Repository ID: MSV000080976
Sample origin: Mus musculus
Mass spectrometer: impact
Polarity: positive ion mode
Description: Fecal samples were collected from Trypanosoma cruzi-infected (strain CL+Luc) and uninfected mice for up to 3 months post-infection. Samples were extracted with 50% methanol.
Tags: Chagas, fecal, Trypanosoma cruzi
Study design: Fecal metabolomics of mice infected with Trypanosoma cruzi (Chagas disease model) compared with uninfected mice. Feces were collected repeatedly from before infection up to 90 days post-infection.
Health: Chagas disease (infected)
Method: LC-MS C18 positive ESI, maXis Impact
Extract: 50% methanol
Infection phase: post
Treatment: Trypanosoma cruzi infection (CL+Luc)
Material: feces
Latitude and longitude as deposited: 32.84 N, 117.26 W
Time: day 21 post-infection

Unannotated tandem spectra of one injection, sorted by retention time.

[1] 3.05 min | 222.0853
mass	rel. int.
91.0587	0.18
119.0534	0.57
120.0569	0.03
130.0698	0.06
147.0484	1.00
148.0521	0.06

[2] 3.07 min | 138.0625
mass	rel. int.
78.0389	0.28
79.0474	0.20
80.0524	0.04
96.0496	0.35
108.0497	0.17
124.0444	0.14
136.0445	0.04
138.0592	1.00

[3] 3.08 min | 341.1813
mass	rel. int.
70.0711	0.06
86.1013	0.29
102.0591	0.07
108.0491	0.83
109.0547	0.07
110.0760	0.11
122.0639	0.33
124.0428	0.06
126.0595	0.73
127.0620	0.06
130.0690	0.06
130.0903	0.09
136.0800	0.07
138.0597	0.47
145.0325	0.16
146.0642	0.06
148.0429	0.09
155.0855	0.06
166.0540	0.95
167.0576	0.06
170.1205	0.15
175.1197	0.07
177.0583	0.25
178.0547	0.09
251.1415	0.30
297.1481	1.00
298.1516	0.19
339.1790	0.06

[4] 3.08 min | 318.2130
mass	rel. int.
70.0716	0.06
72.0859	0.09
84.0846	0.09
86.1011	0.33
87.0599	0.09
102.0968	0.57
103.1016	0.06
110.0765	0.17
114.0966	0.19
115.0418	0.06
120.0854	0.16
123.1212	0.17
128.1102	0.07
129.1070	0.08
136.0813	0.06
147.1165	0.08
151.0435	0.06
156.0812	0.06
159.1172	1.00
160.1203	0.05
162.0555	0.06
173.1328	0.31
187.1131	0.10
188.0715	0.05
195.0962	0.05
231.0783	0.05
277.1328	0.07
316.2137	0.12

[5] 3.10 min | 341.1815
mass	rel. int.
70.0717	0.05
86.1023	0.25
102.0585	0.09
108.0490	1.00
109.0522	0.07
110.0747	0.08
116.0735	0.07
122.0643	0.29
124.0442	0.08
126.0598	0.66
132.1056	0.05
136.0804	0.10
137.0653	0.08
138.0591	0.34
145.0314	0.07
148.0432	0.10
162.0602	0.12
166.0541	0.86
167.0569	0.10
170.1219	0.13
175.1261	0.09
177.0585	0.18
178.0535	0.10
181.0566	0.06
207.0680	0.07
251.1421	0.22
297.1488	0.80
298.1507	0.12

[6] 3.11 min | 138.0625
mass	rel. int.
78.0393	0.36
79.0465	0.17
96.0500	0.26
108.0488	0.11
111.0355	0.04
124.0445	0.12
138.0599	1.00

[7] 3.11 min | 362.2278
mass	rel. int.
84.0868	0.03
85.0339	0.11
86.1013	0.06
95.0907	0.12
109.1049	0.06
110.0760	0.07
119.0895	0.03
120.0853	0.04
137.1009	0.10
139.0797	0.11
144.1057	0.03
155.1135	0.03
156.0816	0.02
165.0949	0.15
182.0616	0.07
183.1074	0.03
187.1482	0.07
188.0376	0.03
197.0849	1.00
197.1344	0.03
198.0887	0.10
201.1159	0.04
216.0882	0.03
229.1116	0.03
235.1220	0.03
239.0944	0.18
239.1316	0.12
360.2065	0.04

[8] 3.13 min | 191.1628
mass	rel. int.
109.0335	0.05
109.0831	0.07
110.0738	0.06
110.1010	0.04
118.0679	0.04
128.0533	0.35
146.0634	0.56
147.0676	0.06
149.1112	1.00
150.1186	0.29
151.1234	0.06
163.1277	0.09
176.1330	0.05
189.1327	0.04

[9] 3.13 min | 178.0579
mass	rel. int.
69.0032	0.04
92.0574	0.03
95.0566	0.04
104.0534	0.13
105.0421	0.03
108.0505	0.03
110.0647	0.14
128.0550	0.05
130.0697	0.04
132.0485	0.88
133.0500	0.06
135.0380	0.03
136.0429	0.09
146.0626	0.06
150.0582	0.05
160.0430	0.08
178.0540	1.00

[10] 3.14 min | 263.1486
mass	rel. int.
70.0720	0.07
84.0870	0.15
86.1021	0.07
91.0607	0.06
100.0812	0.02
103.0582	0.09
110.0768	0.05
116.0748	0.22
119.0529	0.02
119.0884	0.02
120.0857	1.00
121.0883	0.07
129.1085	0.04
130.0681	0.13
130.0906	0.08
136.0797	0.04
146.0601	0.02
150.0624	0.03
157.0787	0.03
158.0629	0.03
175.0892	0.05
177.0579	0.02
234.1275	0.05
261.1329	0.03

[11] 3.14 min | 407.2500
mass	rel. int.
70.0714	0.07
84.0851	0.13
86.1022	0.31
110.0751	0.13
116.0769	0.08
120.0872	0.23
129.1062	0.10
130.0691	0.11
130.0905	0.16
136.0805	0.33
146.0643	0.13
164.1121	0.47
168.1071	0.09
188.0742	0.10
191.0845	0.08
194.1205	0.13
196.1364	0.21
201.1250	0.14
212.1302	0.35
230.1421	1.00
245.1930	0.10
248.1533	0.09
250.1228	0.13
323.2009	0.72
324.2022	0.17
353.2158	0.13
371.2222	0.13
389.2291	0.09

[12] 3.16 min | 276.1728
mass	rel. int.
60.0514	0.03
84.0862	0.22
86.1017	0.17
93.0742	0.03
99.0621	0.02
103.0591	0.04
110.0755	0.04
117.0713	0.02
120.0853	1.00
121.0885	0.10
129.1061	0.12
130.0723	0.05
130.0908	0.16
132.0875	0.03
145.0333	0.03
145.0635	0.02
146.0658	0.03
147.1170	0.16
152.0790	0.03
175.1200	0.02
177.0600	0.02
177.1070	0.18
178.1124	0.02
191.0267	0.03
233.1709	0.03
234.9562	0.11
260.2017	0.04
266.0392	0.03

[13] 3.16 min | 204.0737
mass	rel. int.
84.9664	0.05
90.0521	0.05
91.0598	0.06
106.0712	0.06
107.0532	0.27
110.0759	0.05
116.0545	0.08
117.0620	1.00
118.0647	0.10
119.0401	0.17
120.0864	0.08
128.9931	0.06
130.0325	0.11
132.0474	0.06
132.0816	0.05
134.0676	0.07
137.0511	0.07
144.0476	0.14
145.0564	0.65
146.0642	0.12
149.0653	0.09
160.0776	0.08
162.0591	0.32
172.0418	0.08
190.0545	0.18
195.0363	0.06
201.0484	0.08

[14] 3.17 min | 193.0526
mass	rel. int.
91.0593	0.05
104.0538	0.02
105.0482	0.02
118.0695	0.07
128.0541	0.47
129.0559	0.07
132.0485	0.12
133.0512	0.03
133.1051	0.02
135.0490	0.03
146.0641	1.00
147.0669	0.13
149.1124	0.08
150.1175	0.05
191.1580	0.55

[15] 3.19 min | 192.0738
mass	rel. int.
118.0693	0.05
128.0540	0.43
129.0541	0.04
132.0488	0.17
146.0644	1.00
147.0678	0.06

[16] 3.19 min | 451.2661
mass	rel. int.
84.0870	0.17
86.1021	0.58
102.0599	0.24
116.0735	0.12
120.0855	0.21
129.0711	0.27
129.1064	0.25
130.0907	0.33
136.0806	0.15
146.0628	0.12
147.0800	0.13
147.1166	0.33
155.0861	0.15
157.1383	1.00
185.1315	0.20
200.1064	0.12
215.1443	0.14
240.1015	0.43
241.0860	0.12
248.0240	0.16
258.1120	0.26
258.1484	0.34
266.0366	0.27
276.1594	0.16
278.1896	0.13
311.1372	0.24
329.1492	0.30
442.2306	0.13

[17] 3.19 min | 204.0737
mass	rel. int.
79.0601	0.04
84.0860	0.06
90.0478	0.06
105.0363	0.06
106.0695	0.10
107.0534	0.06
116.0532	0.10
117.0618	1.00
118.0676	0.05
119.0416	0.10
120.0869	0.05
128.0512	0.05
130.0713	0.05
132.0269	0.05
132.0480	0.09
137.0521	0.11
142.0678	0.04
144.0487	0.17
145.0567	0.55
146.0653	0.25
160.0802	0.11
162.0202	0.05
162.0590	0.35
172.0434	0.13
202.0209	0.06

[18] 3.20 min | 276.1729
mass	rel. int.
83.0664	0.05
84.0854	0.20
86.1017	0.13
103.0595	0.08
110.0777	0.05
117.0714	0.07
120.0855	1.00
121.0868	0.12
129.1068	0.05
130.0709	0.11
130.0907	0.22
146.0646	0.10
147.1175	0.14
175.1266	0.05
177.1061	0.11
184.0804	0.08
192.0652	0.07
208.0578	0.08
210.0513	0.07
218.0791	0.06
220.0301	0.09
222.0473	0.06
234.9548	0.18
238.0422	0.21
240.0610	0.05
248.0230	0.05
252.0212	0.08
266.0349	0.09

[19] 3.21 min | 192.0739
mass	rel. int.
91.0595	0.02
104.0543	0.02
118.0697	0.06
128.0539	0.50
129.0540	0.05
132.0489	0.19
146.0644	1.00
147.0675	0.07

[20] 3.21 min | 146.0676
mass	rel. int.
77.0450	0.03
91.0594	0.17
95.0550	0.03
101.0441	0.04
102.0518	0.02
103.0597	0.04
105.0486	0.07
117.0621	0.07
118.0692	0.06
119.0534	0.03
128.0539	1.00
129.0517	0.33
130.0485	0.04
132.0464	0.04
146.0640	0.36

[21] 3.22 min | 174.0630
mass	rel. int.
89.0451	0.04
91.0597	0.09
101.0443	0.06
104.0542	0.15
105.0518	0.06
116.0562	0.04
117.0619	0.08
118.0693	0.07
128.0539	1.00
129.0501	0.13
130.0465	0.05
132.0217	0.04
132.0484	0.41
146.0642	0.89
147.0684	0.07
150.0210	0.03

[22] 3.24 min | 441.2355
mass	rel. int.
91.0594	0.07
120.0853	0.68
121.0888	0.06
132.0849	0.10
144.0854	0.07
162.0956	0.11
164.1111	0.06
171.0846	0.14
198.0950	0.44
199.0982	0.07
202.0896	0.13
210.0969	0.09
210.1151	0.12
212.1317	0.09
228.1053	0.17
230.1217	0.21
246.1160	0.25
264.1265	0.85
265.1295	0.15
279.1727	0.16
311.1782	0.18
357.1837	1.00
358.1866	0.23
359.1973	0.09
387.1941	0.18
405.2043	0.46
406.2080	0.12
423.2155	0.07

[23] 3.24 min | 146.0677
mass	rel. int.
75.0284	0.02
77.0427	0.04
91.0590	0.20
101.0430	0.04
102.0509	0.03
103.0600	0.03
105.0493	0.08
117.0613	0.12
118.0692	0.07
119.0537	0.03
127.0465	0.03
128.0538	1.00
129.0522	0.29
130.0459	0.06
130.0670	0.06
132.0486	0.06
146.0641	0.32

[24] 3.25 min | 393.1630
mass	rel. int.
70.0708	0.03
86.1021	0.08
110.0754	0.05
120.0847	0.04
136.0774	0.03
146.0638	0.03
147.0487	0.03
185.1684	0.03
203.0847	0.03
204.0896	0.06
216.0915	1.00
217.0956	0.17
218.1017	0.04
230.1068	0.12
240.0915	0.52
241.0953	0.12
246.1009	0.14
258.1009	0.03
266.0376	0.03
268.0873	0.08
272.1199	0.05
279.1367	0.10
283.1005	0.03
300.1121	0.65
301.1149	0.12
311.0907	0.03
361.1296	0.04
393.1589	0.08

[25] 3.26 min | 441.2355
mass	rel. int.
86.1021	0.05
91.0593	0.06
120.0852	0.47
132.0851	0.07
143.0889	0.05
144.0851	0.05
162.0956	0.07
164.1111	0.06
171.0843	0.13
198.0950	0.46
199.0981	0.07
202.0903	0.07
210.1151	0.11
212.1315	0.09
228.1057	0.12
230.1212	0.13
246.1153	0.18
258.1373	0.05
264.1264	0.48
265.1294	0.10
279.1734	0.10
311.1778	0.19
357.1833	1.00
358.1873	0.25
359.1956	0.08
387.1936	0.13
405.2049	0.30
406.2069	0.07

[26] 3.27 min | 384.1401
mass	rel. int.
85.0343	0.02
110.0758	0.03
120.0850	0.07
136.0802	0.04
146.0642	0.03
159.0961	0.04
162.0590	1.00
163.0624	0.10
190.0531	0.14
204.0693	0.06
222.0791	0.09

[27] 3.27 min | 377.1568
mass	rel. int.
70.0711	0.09
84.0493	0.07
84.0850	0.09
86.1023	0.10
110.0734	0.08
116.0736	0.07
120.0852	0.20
126.0595	0.05
129.1063	0.05
130.0685	0.04
130.0892	0.05
136.0808	0.06
147.0466	0.06
147.1171	0.04
159.0903	0.05
162.0566	0.04
167.0928	0.05
172.0911	0.09
191.0822	0.04
198.0689	0.05
200.0927	0.04
212.1402	0.04
216.0801	0.08
243.0911	1.00
244.0945	0.08
285.1083	0.04
359.1422	0.06
375.1963	0.07

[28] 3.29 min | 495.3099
mass	rel. int.
84.0865	0.06
98.1013	0.05
100.0809	0.12
112.1169	0.24
129.1429	0.16
155.1223	0.33
169.1377	0.05
171.1541	0.06
212.1791	0.04
213.0951	0.07
225.0947	0.25
229.2056	0.09
253.0898	0.12
271.0998	0.09
324.1621	0.07
350.1774	0.18
351.1822	0.04
368.1894	0.06
421.2140	0.35
422.2177	0.12
438.2407	0.06
452.2571	0.31
453.2599	0.10
466.2727	1.00
467.2755	0.35
468.2768	0.04
478.2720	0.42
479.2749	0.14

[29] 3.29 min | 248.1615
mass	rel. int.
84.0864	0.12
91.0595	0.09
103.0594	0.06
104.0666	0.06
107.0541	0.12
112.1167	0.22
113.0763	0.12
119.0541	0.09
120.0613	0.08
129.1424	0.05
131.0538	0.10
147.0486	0.05
154.0810	0.04
155.1222	0.61
156.1251	0.05
163.0427	0.03
178.0818	0.04
179.0894	0.07
182.0760	0.08
197.1003	0.06
197.1322	0.03
207.0841	0.06
210.0704	0.15
211.0761	0.05
212.1785	0.03
225.0943	1.00
226.0977	0.14
229.2057	0.05

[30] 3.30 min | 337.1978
mass	rel. int.
86.1026	0.03
91.0586	0.03
105.0761	0.02
110.0764	0.05
119.0539	0.07
120.0857	0.04
131.1326	0.03
133.0682	0.02
145.0324	0.04
147.0480	0.18
157.1103	0.02
175.0427	0.51
175.1247	0.03
176.0468	0.05
177.0598	0.08
207.0690	1.00
208.0724	0.10
278.1400	0.03

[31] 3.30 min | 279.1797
mass	rel. int.
84.0863	0.06
86.1011	0.08
91.0562	0.02
93.0742	0.02
103.0591	0.11
110.0758	0.02
115.0587	0.05
117.0607	0.02
120.0852	1.00
121.0900	0.09
130.0683	0.08
130.0893	0.03
132.0857	0.08
142.0701	0.03
147.1175	0.03
159.0962	0.11
170.0627	0.18
183.1143	0.02
277.1933	0.03

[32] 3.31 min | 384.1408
mass	rel. int.
84.0865	0.05
85.0343	0.04
86.1010	0.04
109.0332	0.03
110.0741	0.10
116.0732	0.04
120.0853	0.18
127.0900	0.03
130.0928	0.04
132.0865	0.04
136.0792	0.09
142.0700	0.04
146.0642	0.04
147.0476	0.04
147.1177	0.03
155.0851	0.04
158.0927	0.04
159.0966	0.20
162.0591	1.00
163.0621	0.09
170.0633	0.05
175.1204	0.04
190.0545	0.10
204.0702	0.08
207.0676	0.04
222.0775	0.08
336.1982	0.07
382.1973	0.06

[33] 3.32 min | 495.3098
mass	rel. int.
84.0864	0.07
98.1013	0.05
100.0807	0.15
112.1169	0.25
129.1431	0.16
155.1223	0.37
169.1377	0.05
171.1531	0.06
212.1792	0.05
213.0947	0.08
225.0948	0.28
229.2059	0.10
253.0894	0.12
271.0994	0.10
324.1621	0.08
350.1777	0.18
351.1812	0.05
368.1898	0.07
369.1866	0.05
421.2145	0.40
422.2185	0.12
438.2405	0.06
452.2564	0.31
453.2603	0.10
466.2722	1.00
467.2759	0.36
478.2725	0.46
479.2754	0.17

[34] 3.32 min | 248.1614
mass	rel. int.
84.0863	0.13
91.0594	0.10
103.0591	0.06
104.0664	0.06
107.0539	0.10
112.1167	0.22
113.0756	0.12
119.0535	0.07
120.0611	0.09
129.1430	0.05
131.0536	0.11
154.0821	0.03
155.1223	0.58
156.1251	0.05
163.0436	0.04
178.0818	0.04
179.0891	0.07
181.0690	0.03
182.0762	0.08
197.0997	0.05
197.1319	0.03
207.0841	0.06
210.0708	0.16
211.0775	0.05
212.1790	0.03
225.0946	1.00
226.0977	0.14
229.2063	0.04

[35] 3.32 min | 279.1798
mass	rel. int.
70.0710	0.03
84.0863	0.04
86.1017	0.42
87.1024	0.04
91.0629	0.04
93.0753	0.04
103.0592	0.11
107.0536	0.04
110.0729	0.04
115.0568	0.03
120.0849	1.00
121.0881	0.06
130.0705	0.09
132.0849	0.11
137.0642	0.04
141.1066	0.04
142.0700	0.04
146.0633	0.04
147.1168	0.03
158.0974	0.04
159.0963	0.15
166.0894	0.06
167.1131	0.05
169.0806	0.03
170.0641	0.20
171.0698	0.03
177.0598	0.04
235.9518	0.03

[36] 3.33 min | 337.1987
mass	rel. int.
84.0869	0.11
86.1011	0.07
110.0769	0.14
114.1066	0.05
119.0546	0.09
120.0856	0.22
129.1076	0.08
130.0923	0.07
132.0494	0.05
132.0872	0.05
145.0322	0.19
146.0648	0.06
147.0481	0.17
149.0609	0.05
157.0450	0.05
159.0956	0.06
160.1019	0.06
163.0911	0.15
170.0663	0.05
175.0426	0.66
176.0468	0.07
177.0582	0.56
178.0578	0.05
207.0697	1.00
208.0718	0.10
223.1617	0.05
245.1285	0.06
292.2034	0.07

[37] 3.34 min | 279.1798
mass	rel. int.
69.0765	0.04
84.0845	0.06
86.1020	1.00
87.1054	0.03
98.9798	0.04
103.0581	0.10
107.0527	0.10
110.0743	0.04
120.0850	1.00
121.0895	0.11
130.0698	0.10
130.0934	0.05
131.0537	0.05
132.0841	0.06
137.0632	0.06
142.0691	0.03
144.0849	0.04
146.0640	0.06
159.0956	0.14
160.0874	0.03
166.0891	0.14
167.1123	0.05
170.0618	0.08
191.0765	0.06
210.0964	0.03
225.0948	0.07
253.0875	0.04
260.1345	0.03

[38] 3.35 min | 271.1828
mass	rel. int.
84.0871	0.20
107.0541	1.00
108.0573	0.07
112.1164	0.48
113.0761	0.14
119.0531	0.06
120.0589	0.04
120.0858	0.05
121.0690	0.05
129.1437	0.11
132.0624	0.05
133.0700	0.07
134.0764	0.07
135.0485	0.16
147.0486	0.06
148.0546	0.11
149.0629	0.05
150.0713	0.61
151.0771	0.10
155.1224	0.71
156.1254	0.05
163.0799	0.26
165.0949	0.28
191.0741	0.50
192.0785	0.06
206.1209	0.17
212.1802	0.05
229.2052	0.05

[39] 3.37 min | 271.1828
mass	rel. int.
84.0856	0.15
103.0593	0.04
105.0748	0.05
107.0540	1.00
108.0574	0.06
112.1167	0.37
113.0760	0.11
113.1197	0.04
119.0541	0.06
121.0693	0.09
129.1434	0.09
132.0611	0.04
133.0696	0.04
134.0771	0.06
135.0484	0.21
147.0484	0.05
148.0557	0.11
150.0720	0.50
151.0775	0.09
155.1225	0.54
156.1261	0.04
163.0799	0.21
165.0954	0.20
191.0742	0.46
192.0766	0.04
197.1333	0.03
206.1214	0.12
229.2059	0.06

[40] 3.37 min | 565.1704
mass	rel. int.
177.0585	0.86
267.1743	0.37
295.0627	0.32
307.0621	0.25
325.0733	0.63
337.0734	0.43
349.0731	0.44
355.0827	0.22
379.0840	1.00
380.0876	0.26
391.0837	0.56
397.0959	0.34
403.0837	0.22
409.0937	0.78
410.0987	0.24
421.0939	0.24
427.1031	0.48
433.0944	0.34
439.1059	0.24
451.1041	0.26
457.1126	0.29
469.1153	0.35
475.1065	0.25
481.1160	0.28
493.1173	0.23
499.1256	0.20
511.1251	0.46
529.1360	0.26

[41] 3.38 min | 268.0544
mass	rel. int.
84.0866	0.20
94.0697	0.19
105.0500	0.10
107.0535	1.00
112.1168	0.33
113.0755	0.15
124.0117	0.11
130.0704	0.18
134.0766	0.10
135.0491	0.22
138.0420	0.40
142.0227	0.29
146.0643	0.28
147.0491	0.13
148.0442	0.30
150.0719	0.55
151.0431	0.14
151.0792	0.10
152.0300	0.11
155.1220	0.42
157.0327	0.10
158.0164	0.11
160.0319	0.16
163.0797	0.19
165.0950	0.33
191.0742	0.39
201.0568	0.12
206.1201	0.09

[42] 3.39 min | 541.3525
mass	rel. int.
98.1015	0.03
112.1168	0.12
129.1430	0.20
136.0806	0.10
151.0800	0.11
155.1216	0.06
185.0968	0.03
191.0742	1.00
192.0776	0.13
206.1206	0.05
215.1411	0.05
247.1484	0.08
248.1319	0.17
249.1326	0.03
265.1586	0.05
277.1937	0.06
295.1682	0.04
303.1738	0.08
319.2053	0.13
351.2765	0.06
360.2308	0.06
362.2450	0.11
377.2563	0.43
378.2604	0.11
393.2888	0.08
467.2558	0.04
524.3158	0.08
539.3262	0.05

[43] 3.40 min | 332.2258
mass	rel. int.
70.0723	0.05
72.0883	0.11
84.0862	0.06
86.1017	0.59
87.0603	0.05
105.0727	0.05
110.0758	0.10
116.0745	0.04
120.0848	0.06
128.1120	0.08
129.1106	0.05
130.0924	0.04
132.1040	0.04
136.0801	0.33
158.0974	0.04
159.0957	0.07
161.1139	0.05
171.1533	0.05
173.1327	1.00
174.1365	0.08
175.1215	0.11
185.1702	0.04
193.1280	0.04
201.1305	0.04
206.0966	0.05
206.1155	0.05
290.1846	0.04
321.1613	0.06

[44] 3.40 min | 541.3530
mass	rel. int.
86.1021	0.06
112.1172	0.14
129.1435	0.19
136.0802	0.13
151.0795	0.09
155.1232	0.06
191.0739	1.00
192.0772	0.09
206.1218	0.06
215.1418	0.12
247.1482	0.07
248.1314	0.18
249.1353	0.04
265.1569	0.05
277.1946	0.07
295.1703	0.06
303.1746	0.09
319.2057	0.08
351.2766	0.05
360.2318	0.08
362.2446	0.12
377.2582	0.43
378.2614	0.13
393.2873	0.08
464.2585	0.10
498.4934	0.05
524.3136	0.05
539.3239	0.05

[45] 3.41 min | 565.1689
mass	rel. int.
177.0583	0.87
267.1736	0.49
295.0633	0.24
307.0632	0.18
325.0731	0.52
337.0733	0.39
349.0740	0.33
355.0844	0.20
379.0835	1.00
380.0864	0.20
391.0837	0.55
397.0939	0.29
409.0940	0.85
410.0985	0.23
421.0950	0.18
427.1033	0.62
433.0946	0.27
439.1058	0.18
445.1010	0.21
451.1043	0.17
457.1130	0.22
469.1144	0.21
481.1156	0.30
493.1144	0.24
499.1251	0.20
511.1261	0.51
512.1293	0.19
529.1360	0.31

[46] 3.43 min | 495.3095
mass	rel. int.
100.0799	0.13
112.1169	0.27
129.1425	0.18
130.0541	0.68
153.0700	0.17
155.1221	0.58
172.0649	0.21
178.0361	0.69
199.0750	0.51
219.0619	1.00
220.0644	0.13
225.0945	0.26
229.2058	0.20
241.0854	0.38
251.0742	0.20
253.0881	0.13
265.0895	0.58
266.0922	0.10
271.0988	0.10
305.0624	0.12
350.1774	0.19
421.2140	0.33
452.2567	0.27
466.2719	0.75
467.2747	0.26
478.2721	0.38
479.2751	0.13
493.2828	0.73

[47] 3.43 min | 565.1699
mass	rel. int.
177.0585	0.22
295.0627	0.27
307.0635	0.20
325.0736	0.44
337.0732	0.36
349.0732	0.35
355.0842	0.19
361.0726	0.16
379.0837	0.75
380.0868	0.21
391.0836	0.71
392.0878	0.19
409.0941	1.00
410.0965	0.27
421.0942	0.16
427.1042	0.65
428.1067	0.16
433.0936	0.29
445.0956	0.18
457.1091	0.16
463.1054	0.16
481.1142	0.35
493.1145	0.26
499.1256	0.21
511.1257	0.58
512.1270	0.17
529.1362	0.31
547.1465	0.16

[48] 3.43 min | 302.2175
mass	rel. int.
81.0756	0.14
84.0855	0.15
86.1017	1.00
102.0968	0.19
107.0532	0.75
108.0573	0.07
110.0756	0.08
120.0869	0.09
121.0695	0.08
123.1216	0.14
132.1069	0.18
137.0653	0.08
143.1225	0.77
144.1229	0.06
145.0327	0.14
145.0549	0.12
154.0895	0.07
159.0696	0.11
177.0581	0.13
189.1252	0.07
198.1178	0.10
202.1117	0.20
206.1226	0.21
215.0303	0.07
216.0381	0.06
216.1261	0.22
217.0492	0.11
218.1584	0.09

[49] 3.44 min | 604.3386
mass	rel. int.
150.0957	0.29
162.0953	0.11
180.1058	0.33
198.1156	0.12
206.1213	0.74
207.1237	0.10
216.1261	0.14
234.1360	0.09
275.1778	0.43
276.1830	0.08
277.1938	0.14
366.2211	0.15
384.2312	0.20
385.2319	0.07
402.2387	0.08
425.2461	0.15
442.2719	0.14
454.2712	0.09
520.2823	1.00
521.2866	0.33
532.2814	0.21
533.2841	0.08
550.2922	0.74
551.2968	0.28
568.3028	0.22
569.3084	0.08
586.3143	0.24
587.3178	0.09

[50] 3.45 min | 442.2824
mass	rel. int.
72.0869	0.04
107.0540	0.11
149.0637	0.04
205.1374	0.18
206.1215	1.00
207.1247	0.14
220.1370	0.07
223.1479	0.05
276.2107	0.13
277.1950	0.17
278.1982	0.03
294.2210	0.12
295.2235	0.02
425.2465	0.09
426.2489	0.03

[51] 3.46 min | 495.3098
mass	rel. int.
100.0810	0.17
112.1170	0.27
129.1436	0.23
130.0544	0.54
155.1226	0.54
172.0638	0.12
178.0367	0.52
199.0754	0.40
219.0623	0.70
225.0944	0.19
229.2051	0.31
241.0852	0.28
251.0726	0.21
253.0888	0.15
265.0895	0.74
266.0922	0.17
324.1641	0.11
350.1791	0.15
421.2137	0.26
422.2169	0.11
452.2577	0.26
453.2589	0.13
464.2564	0.14
466.2721	0.90
467.2746	0.30
478.2729	0.39
479.2757	0.15
493.2831	1.00
